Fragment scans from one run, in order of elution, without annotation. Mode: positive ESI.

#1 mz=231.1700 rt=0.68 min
86.094 100
231.172 90
187.141 25
132.100 14
229.140 11
125.082 8
179.087 7
154.099 7
169.127 7
101.060 7
129.100 7
209.010 7
150.054 6
184.093 6
193.129 6
111.091 6
130.095 6
186.171 6
166.089 5
84.073 5
149.125 5
162.991 5

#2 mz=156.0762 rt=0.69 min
156.075 100
112.071 9
137.017 7

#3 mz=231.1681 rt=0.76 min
86.095 100
172.088 14
215.176 10
118.091 10
185.157 10
114.037 9
89.963 8
167.083 8
75.055 8
97.106 8
209.114 8
166.122 7
113.059 7
189.017 7
186.172 6

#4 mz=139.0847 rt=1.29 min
139.087 100
124.061 48
97.988 9
125.063 9
116.965 8
120.992 8
120.043 7
110.953 6
123.083 6
80.946 5
134.983 4

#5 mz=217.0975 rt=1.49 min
144.078 100
217.099 76
143.076 19
145.084 14
130.055 12
194.112 12
196.085 11
142.039 11
101.059 10
165.036 10
150.016 10
175.089 9
154.065 9
200.106 8
171.091 8
182.055 8
117.926 7
115.866 6

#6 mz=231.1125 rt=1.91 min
158.095 100
231.109 56
214.087 39
188.075 29
187.122 14
159.098 12
175.114 12
143.069 11
215.084 11
191.024 10
196.080 10
200.097 9
209.085 9
208.949 9
131.067 8
156.075 6
167.789 6
145.081 6
186.114 5
144.068 4
167.949 4
123.116 4

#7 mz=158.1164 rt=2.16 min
158.115 100
97.063 24
137.056 10
125.001 9
130.075 8
93.068 8
109.098 8
97.102 7
78.993 6

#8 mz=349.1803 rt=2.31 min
349.178 100
108.044 29
347.186 19
155.088 17
317.107 17
331.151 17
242.106 16
331.104 15
86.096 14
235.053 14
319.180 14
170.083 14
309.092 13
207.052 13
85.024 12
96.067 12
162.093 12
263.121 12
168.082 11
265.115 11
181.103 10
245.149 10

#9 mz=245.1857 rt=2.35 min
86.096 100
245.183 72
143.093 13
202.084 13
132.084 12
223.080 12
226.089 11
124.083 11
174.035 11
175.073 11
226.069 11
229.102 11
98.972 10
166.100 10
214.104 10
87.098 9
160.044 9
221.130 9
132.108 9
158.103 9
221.039 9
224.078 9

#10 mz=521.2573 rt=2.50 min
521.258 100
86.095 8
110.070 7
215.136 5
345.195 5
108.043 5
162.094 5
175.101 5
519.240 5
83.083 4
474.868 4
159.090 4
378.134 4
131.029 4
360.186 4
120.085 4
130.064 4
136.076 4
200.096 4
409.718 4
426.245 4
167.082 4

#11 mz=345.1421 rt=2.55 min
345.145 100
213.157 19
231.175 19
343.143 18
166.084 17
210.055 16
157.138 15
86.090 14
124.070 14
232.174 14
324.127 14
162.052 13
227.066 13
198.091 12
256.116 12
313.189 12
225.078 12
216.068 12
203.053 11
207.052 11
229.053 11
123.055 11

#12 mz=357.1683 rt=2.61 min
357.168 100
89.057 43
133.084 23
305.160 15
189.112 12
232.093 12
355.164 12
145.083 11
203.077 11
285.167 11
129.068 11
164.072 10
269.115 10
165.135 10
216.124 10
319.148 10
138.094 10
139.050 10
80.054 9
86.968 9
136.076 9
147.037 9

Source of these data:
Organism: Homo sapiens
MS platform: maXis
Study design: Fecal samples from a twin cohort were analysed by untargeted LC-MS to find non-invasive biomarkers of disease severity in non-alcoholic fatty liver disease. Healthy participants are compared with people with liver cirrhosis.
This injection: clinical group: healthy; method: reverse phase C18, ESI positive, maXis II; material: feces; extract: methanol-water (1:1)
Dataset: twin study
MassIVE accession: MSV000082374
